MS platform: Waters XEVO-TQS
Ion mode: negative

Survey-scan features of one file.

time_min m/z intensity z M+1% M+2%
0.31 339.749 5.1e6 - - -
0.62 222.980 3.6e7 - - -
0.62 222.916 3.3e7 - - -
0.62 223.237 2.7e7 - - -
0.62 223.172 2.7e7 - - -
0.62 223.301 2.1e7 - - -
0.62 223.365 1.7e7 - - -
0.62 297.114 1.7e7 - - -
0.62 297.050 1.4e7 - - -
0.62 298.714 1.4e7 - - -
0.62 298.906 1.4e7 - - -
0.62 296.922 1.4e7 - - -
0.62 223.813 1.3e7 - - -
0.62 298.842 1.2e7 - - -
0.62 299.098 1.2e7 - - -
0.62 296.730 1.2e7 - - -
0.62 223.941 1.2e7 - - -
0.62 296.602 1.2e7 - - -
0.62 298.970 1.1e7 - - -
0.62 298.778 1.1e7 - - -
0.62 224.005 1.1e7 - - -
0.62 297.306 1.1e7 - - -
0.62 299.034 1.1e7 - - -
0.62 339.557 1.1e7 - - -
0.62 224.069 9.9e6 - - -
0.62 223.493 9.9e6 - - -
0.62 298.522 9.7e6 - - -
0.62 223.749 9.5e6 - - -
0.62 223.429 8.7e6 - - -
0.66 165.682 1.3e8 - - -
0.66 165.618 1.3e8 - - -
0.66 166.130 1.3e8 - - -
0.66 166.066 1.3e8 - - -
0.66 166.002 1.3e8 - - -
0.66 165.938 1.3e8 - - -
0.66 165.874 1.3e8 - - -
0.66 165.810 1.3e8 - - -
0.66 165.746 1.3e8 - - -
0.66 166.194 1.3e8 - - -
0.66 165.554 1.3e8 - - -
0.66 165.490 1.0e8 - - -
0.66 166.258 1.0e8 - - -
0.66 165.426 8.5e7 - - -
0.66 166.322 6.3e7 - - -
0.66 165.362 4.2e7 - - -
0.66 339.237 2.5e7 - - -
0.70 256.718 1.9e7 - - -
0.75 255.182 1.3e8 - - -
0.75 254.990 1.3e8 - - -
0.75 254.926 1.3e8 - - -
0.75 255.054 1.2e8 - - -
0.75 255.118 1.2e8 - - -
0.75 255.310 1.1e8 - - -
0.75 254.862 1.1e8 - - -
0.75 255.246 1.1e8 - - -
0.75 255.374 1.0e8 - - -
0.75 254.286 1.0e8 - - -
0.75 254.350 1.0e8 - - -
0.75 254.734 9.9e7 - - -
0.75 254.414 9.5e7 - - -
0.75 254.798 9.4e7 - - -
0.75 255.438 8.0e7 - - -
0.75 254.670 7.9e7 - - -
0.75 254.478 7.7e7 - - -
0.75 255.502 7.2e7 - - -
0.75 721.063 7.0e7 - - -
0.75 721.255 6.8e7 - - -
0.75 254.542 6.3e7 - - -
0.75 450.173 6.2e7 - - -
0.75 449.981 6.0e7 - - -
0.75 254.606 6.0e7 - - -
0.75 255.566 4.8e7 - - -
0.75 449.853 4.5e7 - - -
0.75 450.366 4.1e7 - - -
0.75 255.630 2.7e7 - - -
0.75 256.206 2.2e7 - - -
0.75 255.694 2.1e7 - - -
0.75 255.950 1.9e7 - - -
0.75 256.142 1.9e7 - - -
0.75 255.822 1.8e7 - - -
0.75 451.070 1.2e7 - - -
0.92 253.902 1.3e8 - - -
0.92 253.966 1.3e8 - - -
0.92 254.030 1.3e8 - - -
0.92 253.582 1.3e8 - - -
0.92 253.518 1.3e8 - - -
0.92 253.326 1.3e8 - - -
0.92 253.261 1.3e8 - - -
0.92 254.094 1.3e8 - - -
0.92 254.158 1.3e8 - - -
0.92 254.222 1.3e8 - - -
0.92 253.197 1.3e8 - - -
0.92 254.286 1.3e8 - - -
0.92 253.069 1.3e8 - - -
0.92 253.005 1.3e8 - - -
0.92 252.941 1.3e8 - - -
0.92 252.877 1.3e8 - - -
0.92 252.813 1.3e8 - - -
0.92 252.749 1.3e8 - - -
0.92 252.685 1.3e8 - - -
